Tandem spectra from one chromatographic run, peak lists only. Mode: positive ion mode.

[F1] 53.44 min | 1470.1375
1411.125 24, 1410.074 38, 918.673 56, 917.626 44, 750.627 40, 749.620 150, 748.628 121, 736.607 222, 735.624 1000, 734.644 801

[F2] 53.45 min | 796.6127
753.509 261, 737.632 35, 673.711 36, 655.547 50, 510.561 21, 185.983 121, 184.992 254, 184.007 1000

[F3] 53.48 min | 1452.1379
1393.056 45, 917.599 85, 901.791 52, 748.606 138, 735.661 34, 734.557 644, 732.616 109, 718.570 1000, 692.707 21

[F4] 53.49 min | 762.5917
186.021 111, 185.048 311, 184.025 1000

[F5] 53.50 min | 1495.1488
1435.160 52, 943.689 57, 917.682 58, 775.670 49, 774.666 139, 761.647 295, 760.656 1000, 748.667 128, 735.630 258, 734.650 903

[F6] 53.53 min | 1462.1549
1403.249 67, 927.637 79, 901.642 70, 758.725 131, 744.628 996, 743.645 184, 742.617 119, 732.612 158, 719.614 226, 718.630 1000

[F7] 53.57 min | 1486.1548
1427.047 86, 951.712 71, 901.842 71, 782.621 145, 768.647 1000, 744.653 344, 743.671 62, 742.617 228, 732.714 119, 718.601 979

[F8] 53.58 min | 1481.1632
762.611 468, 761.618 594, 760.573 394, 746.604 405, 745.629 603, 736.638 282, 735.610 397, 720.611 694, 719.632 1000, 718.586 444

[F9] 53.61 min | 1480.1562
761.617 694, 760.613 539, 746.721 197, 745.650 577, 744.640 466, 735.617 304, 734.626 336, 720.698 209, 719.617 1000, 718.615 776

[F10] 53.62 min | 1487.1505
1430.146 40, 928.668 44, 927.647 72, 770.635 40, 769.664 39, 759.677 85, 758.663 179, 745.628 589, 744.647 1000, 719.647 47

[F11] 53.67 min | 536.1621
503.109 125, 416.039 134, 415.038 688, 359.029 177, 344.977 146, 341.019 131, 299.062 1000, 281.052 853, 221.085 141, 149.045 511

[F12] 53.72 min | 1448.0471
946.808 224, 744.705 40, 724.554 1000, 723.420 22, 706.605 47, 583.560 104, 484.324 28, 364.238 286, 361.272 66

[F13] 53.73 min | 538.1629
417.035 597, 346.974 358, 301.059 868, 300.062 343, 299.062 713, 283.048 713, 282.052 333, 281.051 668, 151.042 284, 149.045 1000

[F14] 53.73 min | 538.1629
521.122 1000, 505.121 297, 283.015 102, 282.060 46, 281.000 81

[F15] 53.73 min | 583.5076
565.829 166, 491.483 193, 419.502 90, 303.262 87, 295.365 87, 279.271 1000, 269.281 151, 261.203 203, 219.156 103, 201.219 76

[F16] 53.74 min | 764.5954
187.081 107, 186.078 452, 185.077 414, 184.073 1000, 125.000 26

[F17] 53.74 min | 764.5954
706.523 75, 705.437 121, 667.533 55, 500.474 80, 498.272 55, 480.412 61, 187.056 89, 186.032 553, 185.130 492, 184.106 1000

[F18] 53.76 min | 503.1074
415.037 193, 359.028 152, 344.976 483, 341.018 118, 326.965 139, 299.061 655, 281.051 636, 221.084 212, 167.055 196, 149.045 1000

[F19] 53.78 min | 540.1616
346.973 292, 303.056 405, 302.059 392, 301.059 1000, 299.061 315, 285.046 342, 284.049 287, 283.048 871, 151.042 672, 149.045 889

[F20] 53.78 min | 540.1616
523.102 1000, 507.220 298, 465.194 22, 388.428 34, 285.044 159, 284.104 85, 283.296 174, 281.135 151

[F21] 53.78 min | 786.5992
768.743 317, 727.648 241, 663.566 206, 645.642 367, 539.006 42, 490.235 310, 184.055 1000

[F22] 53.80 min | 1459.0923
1339.485 68, 1309.134 69, 1297.478 178, 1291.800 71, 1263.050 115, 1191.385 63, 1169.591 68, 584.107 64, 430.975 61, 184.073 1000

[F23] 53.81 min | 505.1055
417.033 232, 346.974 389, 344.976 159, 301.059 361, 299.061 291, 283.048 422, 281.051 262, 167.055 188, 151.041 234, 149.045 1000

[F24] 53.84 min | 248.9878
176.283 1000

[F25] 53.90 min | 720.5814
186.051 168, 185.087 208, 184.015 1000

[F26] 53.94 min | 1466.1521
1407.360 108, 943.519 68, 845.769 97, 774.879 50, 761.761 65, 760.592 716, 720.476 287, 706.583 1000, 704.523 84, 577.594 94

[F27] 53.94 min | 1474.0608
770.733 233, 768.629 229, 751.603 572, 750.574 1000, 744.652 916, 730.551 220, 725.595 449, 724.501 455, 707.542 283, 706.583 388

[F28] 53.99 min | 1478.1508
1419.165 53, 943.749 137, 774.635 148, 761.577 40, 760.598 686, 744.572 69, 734.691 47, 732.736 107, 718.612 1000, 717.913 70

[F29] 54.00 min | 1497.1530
1437.101 123, 776.571 116, 763.583 140, 762.725 301, 761.608 1000, 760.650 331, 749.579 181, 736.639 322, 735.678 494, 734.536 256

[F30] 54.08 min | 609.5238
591.431 219, 403.450 171, 393.467 166, 311.288 359, 305.242 309, 285.315 401, 279.282 1000, 277.326 301, 203.248 361, 149.123 288

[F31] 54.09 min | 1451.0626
1391.141 348, 1362.253 130, 1212.411 1000, 838.255 109, 760.612 318, 750.272 216, 745.745 138, 706.838 519, 690.556 510, 640.071 118

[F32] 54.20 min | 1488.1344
1471.350 244, 1363.777 168, 910.733 179, 901.576 124, 821.706 195, 770.639 573, 758.928 280, 744.750 1000, 718.711 955, 520.087 176

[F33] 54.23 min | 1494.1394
1435.215 74, 943.747 58, 774.628 151, 761.605 73, 760.604 1000, 748.710 102, 734.612 871, 733.671 85, 732.655 59, 707.584 61

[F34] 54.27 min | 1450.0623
943.749 157, 927.751 252, 760.608 647, 750.613 375, 744.639 958, 720.645 151, 718.455 451, 706.728 1000, 690.487 430, 390.227 259

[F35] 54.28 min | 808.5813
808.584 47, 749.510 141, 625.516 673, 603.534 405, 504.345 22, 467.253 72, 265.253 53, 184.073 298, 146.982 1000, 95.086 24

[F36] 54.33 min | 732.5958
715.676 27, 609.515 1000, 608.678 401, 595.496 66, 587.674 556, 586.613 39, 536.831 23, 294.368 74, 266.253 133, 184.034 218

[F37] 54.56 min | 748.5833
730.676 30, 705.562 242, 704.446 36, 650.633 75, 625.638 573, 475.409 32, 439.165 28, 364.176 98, 185.024 67, 184.043 1000

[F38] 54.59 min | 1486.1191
1461.645 172, 806.848 170, 768.792 1000, 758.590 119, 744.655 428, 742.560 424, 732.754 156, 718.770 928, 716.402 204, 692.703 559

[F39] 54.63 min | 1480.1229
787.629 528, 786.565 299, 762.675 243, 761.614 916, 760.649 708, 720.610 424, 719.656 1000, 718.666 838, 693.538 703, 692.656 504

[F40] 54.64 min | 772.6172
729.608 224, 694.688 49, 652.342 53, 631.714 59, 522.256 64, 510.381 69, 509.507 60, 186.180 93, 185.078 312, 184.013 1000

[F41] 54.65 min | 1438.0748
1361.660 52, 1298.637 103, 1297.471 67, 773.514 57, 579.531 93, 578.523 253, 577.525 121, 292.006 57, 271.731 57, 184.073 1000

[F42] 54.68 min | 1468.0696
1407.795 476, 947.610 228, 945.694 254, 774.758 804, 761.624 1000, 760.942 300, 733.706 958, 732.847 279, 706.864 287, 577.676 521

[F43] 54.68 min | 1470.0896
1398.671 83, 1298.530 225, 1269.815 74, 1264.072 117, 957.719 79, 714.437 76, 486.703 74, 186.077 80, 185.077 181, 184.073 1000

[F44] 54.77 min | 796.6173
740.727 65, 655.555 952, 653.597 116, 530.414 43, 528.264 87, 507.590 37, 504.731 40, 186.054 127, 185.025 210, 184.052 1000

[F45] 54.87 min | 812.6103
796.604 89, 753.527 270, 725.777 134, 650.653 121, 629.877 127, 628.609 125, 627.999 98, 605.674 97, 186.085 272, 184.059 1000

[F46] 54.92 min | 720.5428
579.525 106, 280.300 34, 186.077 59, 185.077 156, 184.073 1000, 125.000 28

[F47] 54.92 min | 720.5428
579.541 1000, 578.598 119, 577.602 108, 185.072 55, 184.004 225

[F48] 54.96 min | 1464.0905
746.746 616, 745.640 1000, 732.685 971, 719.675 511, 718.560 491, 605.630 654, 604.620 934, 603.571 825, 578.627 584, 577.557 475

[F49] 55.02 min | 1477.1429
786.738 186, 761.666 189, 760.723 141, 750.836 144, 745.685 563, 744.656 1000, 733.700 356, 732.693 930, 716.652 226, 706.626 151

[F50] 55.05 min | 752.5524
734.747 295, 733.715 1000, 654.251 302, 611.480 485, 394.361 168, 392.358 399, 388.242 314, 365.371 412, 364.321 521, 360.306 244

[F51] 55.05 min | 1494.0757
775.721 249, 762.678 477, 761.597 1000, 760.712 770, 748.716 190, 736.664 266, 735.690 778, 734.732 963, 733.793 431, 732.683 197

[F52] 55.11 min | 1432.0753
1413.241 163, 1034.388 43, 966.880 111, 936.998 51, 745.558 317, 744.662 881, 701.590 81, 688.785 456, 603.652 1000, 364.237 109

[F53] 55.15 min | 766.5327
725.438 75, 724.630 281, 723.620 1000, 707.496 77, 669.495 112, 668.566 229, 626.672 119, 625.485 657, 441.405 129, 184.040 230

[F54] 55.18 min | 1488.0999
1297.249 122, 1268.560 117, 1152.396 57, 1106.524 64, 1035.882 57, 700.495 56, 603.535 1000, 561.819 55, 339.290 54, 184.073 559

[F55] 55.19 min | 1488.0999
1410.392 70, 910.673 32, 770.692 163, 769.774 101, 745.270 59, 744.568 747, 732.700 62, 720.900 33, 718.708 240, 603.546 1000

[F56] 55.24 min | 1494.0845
768.628 659, 751.655 895, 750.619 659, 745.663 592, 744.657 703, 734.614 562, 628.589 716, 627.546 572, 604.634 733, 603.541 1000

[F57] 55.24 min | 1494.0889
768.576 727, 760.517 485, 750.588 947, 744.518 717, 734.611 329, 733.705 488, 732.633 368, 726.513 310, 627.592 752, 603.546 1000

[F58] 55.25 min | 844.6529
801.625 107, 785.656 1000, 746.762 133, 703.727 523, 588.428 102, 464.334 121, 459.018 102, 281.266 153, 186.086 94, 184.058 94

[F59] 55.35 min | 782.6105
740.473 219, 732.651 47, 723.596 1000, 689.771 54, 599.589 252, 474.454 113, 462.540 75, 405.143 64

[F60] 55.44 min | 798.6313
781.901 21, 755.503 267, 739.614 155, 681.270 52, 675.552 34, 573.485 30, 475.183 36, 186.055 135, 185.024 172, 184.058 1000

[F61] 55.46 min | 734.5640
479.361 36, 292.258 61, 266.291 33, 186.071 53, 185.070 103, 184.001 1000

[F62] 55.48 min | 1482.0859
761.719 583, 749.678 518, 748.688 444, 744.610 266, 734.738 352, 733.619 292, 721.509 386, 720.482 804, 719.684 523, 603.537 1000

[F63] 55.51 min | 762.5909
186.078 100, 185.077 240, 184.073 1000, 125.000 23

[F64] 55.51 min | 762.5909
524.202 30, 522.906 39, 505.416 21, 378.167 50, 186.003 79, 185.005 339, 184.025 1000

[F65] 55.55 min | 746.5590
605.541 191, 604.539 24, 186.078 38, 185.077 131, 184.073 1000

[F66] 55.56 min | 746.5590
606.345 33, 605.588 1000, 604.689 382, 603.639 106, 185.029 33, 184.041 192

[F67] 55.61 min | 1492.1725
1433.207 70, 957.612 76, 788.727 114, 774.649 1000, 773.855 96, 772.646 82, 771.668 66, 760.666 100, 732.607 269, 718.624 756

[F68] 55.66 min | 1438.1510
1379.125 40, 1378.142 41, 902.704 85, 901.790 78, 734.703 59, 733.607 161, 732.668 152, 720.617 501, 719.623 1000, 718.624 962

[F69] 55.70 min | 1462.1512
1403.164 57, 927.777 82, 901.626 77, 758.631 163, 744.611 1000, 732.632 158, 719.590 23, 718.593 931

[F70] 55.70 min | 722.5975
186.078 117, 185.077 250, 184.073 1000, 125.000 29

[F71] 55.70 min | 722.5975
186.078 144, 185.041 309, 184.025 1000

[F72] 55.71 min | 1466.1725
759.674 168, 748.671 152, 746.672 497, 745.680 689, 744.651 467, 722.653 336, 721.669 1000, 720.685 835, 719.705 206, 718.672 207

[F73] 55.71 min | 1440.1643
1380.212 51, 735.765 62, 734.630 171, 733.690 90, 732.451 39, 722.602 241, 721.669 545, 720.615 1000, 719.618 374, 718.636 227

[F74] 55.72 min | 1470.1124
1381.346 163, 931.613 322, 763.932 393, 749.610 800, 748.507 463, 746.854 310, 735.685 253, 722.790 304, 721.771 1000, 720.800 296

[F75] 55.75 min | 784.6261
725.608 518, 661.035 258, 642.485 182, 603.515 146, 601.413 543, 497.431 91, 402.201 43, 198.000 148, 185.025 96, 184.064 1000

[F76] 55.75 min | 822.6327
764.669 42, 763.561 627, 639.544 214, 560.552 34, 538.880 31, 537.732 28, 535.508 65, 186.143 40, 185.045 131, 184.015 1000

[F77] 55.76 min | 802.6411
743.907 58, 704.775 38, 674.022 49, 606.245 36, 483.859 33, 390.296 75, 198.042 37, 186.006 100, 184.996 176, 184.016 1000

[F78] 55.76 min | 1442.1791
1383.232 115, 1382.533 104, 904.855 85, 903.538 120, 736.769 84, 735.383 137, 734.476 97, 722.599 583, 721.637 1000, 720.635 443

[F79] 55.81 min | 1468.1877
748.725 448, 747.681 580, 746.667 801, 745.651 489, 744.739 165, 724.697 194, 723.653 474, 722.751 1000, 721.641 924, 720.678 787

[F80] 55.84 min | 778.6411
408.999 56, 338.853 59, 309.241 53, 208.186 49, 195.896 55, 187.081 81, 186.078 311, 185.077 341, 184.073 1000, 103.916 52

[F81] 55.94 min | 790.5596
649.516 69, 605.552 22, 387.289 30, 186.077 112, 185.077 122, 184.073 1000, 164.008 29, 125.000 27

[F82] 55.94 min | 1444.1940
186.078 115, 185.077 228, 184.073 1000, 125.000 30

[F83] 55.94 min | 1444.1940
906.872 141, 905.914 203, 737.695 116, 736.759 160, 735.712 152, 724.709 258, 723.667 609, 722.627 1000, 721.657 933, 720.599 425

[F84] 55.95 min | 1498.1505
1297.812 61, 1262.932 31, 465.357 29, 464.349 49, 198.088 142, 186.078 62, 185.077 162, 184.073 1000, 125.000 46, 104.107 45

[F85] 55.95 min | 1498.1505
1138.097 947, 1137.266 1000, 1126.036 688, 1125.224 896, 1124.265 813, 776.664 698, 775.778 397, 722.713 629, 721.758 849, 720.766 414

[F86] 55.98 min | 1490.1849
1431.131 74, 927.664 99, 770.601 413, 760.718 108, 759.596 78, 758.606 166, 746.631 1000, 745.627 483, 744.593 911, 720.634 466

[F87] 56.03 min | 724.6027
188.082 30, 187.081 144, 186.078 546, 185.077 479, 184.073 1000, 127.004 31, 125.000 73

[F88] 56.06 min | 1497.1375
1298.531 21, 198.089 46, 186.078 132, 185.077 190, 184.073 1000, 125.000 40, 104.107 27

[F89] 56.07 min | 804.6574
712.884 34, 663.401 30, 559.577 30, 510.831 34, 367.125 37, 186.077 148, 185.077 172, 184.073 1000, 135.015 35, 103.909 32

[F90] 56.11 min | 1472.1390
764.918 251, 750.703 741, 749.764 1000, 748.792 697, 747.610 255, 737.244 655, 724.716 689, 723.782 708, 722.704 243, 721.510 332

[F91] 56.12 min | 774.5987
737.058 61, 731.629 573, 633.629 154, 509.372 192, 491.353 35, 386.205 40, 185.840 38, 184.087 1000, 164.079 116

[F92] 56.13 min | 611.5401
593.673 385, 537.597 72, 313.295 155, 311.303 61, 284.220 299, 283.240 108, 279.308 1000, 277.251 100, 261.230 91, 256.249 76

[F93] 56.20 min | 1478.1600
1419.223 97, 929.688 90, 772.655 71, 760.679 206, 758.485 287, 747.679 95, 746.725 1000, 732.629 801, 720.631 205, 718.585 76

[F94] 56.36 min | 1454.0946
904.767 289, 748.745 378, 747.710 450, 746.715 525, 734.712 257, 732.770 197, 721.706 546, 720.716 1000, 706.521 497, 561.659 172

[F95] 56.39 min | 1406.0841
926.854 100, 704.784 346, 703.673 1000, 702.570 329, 636.492 88, 563.617 121, 562.593 266, 365.343 116, 364.244 335, 340.337 81

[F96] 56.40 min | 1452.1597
929.725 190, 889.459 92, 760.560 349, 747.235 254, 746.613 858, 734.774 207, 732.620 1000, 720.412 474, 708.371 143, 706.677 198

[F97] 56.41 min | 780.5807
762.812 325, 721.537 292, 618.729 335, 602.599 144, 600.637 478, 392.402 156, 391.323 812, 390.257 1000, 389.382 96, 363.279 103

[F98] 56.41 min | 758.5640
715.578 49, 699.672 36, 617.553 717, 604.444 33, 448.330 68, 296.216 114, 295.341 131, 294.298 1000, 292.332 34, 183.990 404

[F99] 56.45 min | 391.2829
391.280 134, 294.316 178, 293.303 1000, 149.023 527, 96.089 23, 95.086 29

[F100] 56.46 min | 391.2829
294.271 1000, 293.366 383

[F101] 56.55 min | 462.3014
462.297 851, 419.258 77, 339.290 178, 308.294 470, 265.252 542, 247.241 124, 184.073 61, 155.010 1000, 149.022 65, 135.118 58

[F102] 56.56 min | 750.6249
187.081 94, 186.078 425, 185.077 413, 184.073 1000, 164.008 21, 127.004 20, 125.000 65, 120.966 31, 104.107 22

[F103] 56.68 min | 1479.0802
1420.897 98, 761.621 117, 760.661 300, 748.627 219, 747.707 854, 746.729 1000, 734.674 432, 733.669 386, 732.634 397, 720.698 316

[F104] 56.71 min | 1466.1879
1407.297 53, 929.652 86, 903.725 82, 760.632 146, 747.619 68, 746.626 1000, 734.747 120, 720.627 857, 719.894 74, 718.722 34

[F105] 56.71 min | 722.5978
722.600 35, 186.078 102, 185.077 243, 184.073 1000

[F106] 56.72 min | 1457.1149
977.871 105, 976.948 113, 729.607 1000, 728.543 983, 703.784 78, 588.781 147, 587.668 223, 391.283 225, 390.230 489, 339.344 181

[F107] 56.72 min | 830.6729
812.540 358, 787.561 309, 771.484 654, 733.476 336, 732.573 205, 490.215 60, 464.419 253, 266.889 52, 184.059 1000

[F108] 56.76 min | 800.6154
782.914 156, 757.559 72, 637.670 93, 491.729 48, 377.755 39, 239.298 57, 184.034 1000

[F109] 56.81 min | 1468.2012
1408.307 115, 761.781 184, 760.690 178, 748.720 232, 747.729 1000, 746.651 840, 734.705 113, 722.769 214, 721.641 928, 720.750 703

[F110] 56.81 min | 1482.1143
754.662 646, 753.643 1000, 752.654 590, 748.730 356, 747.741 622, 746.677 622, 735.668 590, 734.713 309, 729.661 724, 392.337 541

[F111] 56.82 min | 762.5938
719.692 207, 688.768 192, 483.571 287, 383.119 61, 299.155 221, 276.327 116, 186.044 88, 184.053 1000

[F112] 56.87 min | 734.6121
734.607 1000, 691.648 22, 448.328 67, 430.479 22, 295.299 132, 294.305 898

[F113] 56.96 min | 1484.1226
1433.436 39, 1297.612 148, 1268.907 60, 311.130 41, 274.810 41, 229.255 40, 185.077 120, 184.073 1000, 166.983 45, 109.919 40

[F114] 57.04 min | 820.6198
762.649 27, 761.635 235, 760.775 105, 722.615 43, 582.447 33, 552.359 125, 508.335 42, 183.993 1000

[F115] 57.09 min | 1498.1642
763.268 376, 750.600 237, 749.602 248, 748.787 369, 747.718 274, 746.823 1000, 745.880 187, 735.733 270, 722.573 175, 720.591 202

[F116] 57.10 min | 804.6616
775.219 696, 761.596 622, 745.526 527, 706.509 394, 663.711 458, 491.363 631, 444.487 440, 418.316 1000, 390.315 401, 372.130 440

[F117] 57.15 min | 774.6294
731.523 290, 651.723 25, 633.608 68, 185.956 125, 185.012 262, 183.992 1000

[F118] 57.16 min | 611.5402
356.071 1000, 355.070 759, 300.062 226, 299.061 227, 286.010 345, 285.009 445, 281.051 184, 222.085 208, 221.084 428, 149.045 364

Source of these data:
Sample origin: Homo sapiens
Instrument: LTQ Orbitrap Velos
Material: cultured lung cells, lipid extract
Treatment: mock infection
Extract: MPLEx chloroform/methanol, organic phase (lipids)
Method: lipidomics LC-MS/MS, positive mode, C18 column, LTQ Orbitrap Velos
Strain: Calu-3
Time: 24 h
Study: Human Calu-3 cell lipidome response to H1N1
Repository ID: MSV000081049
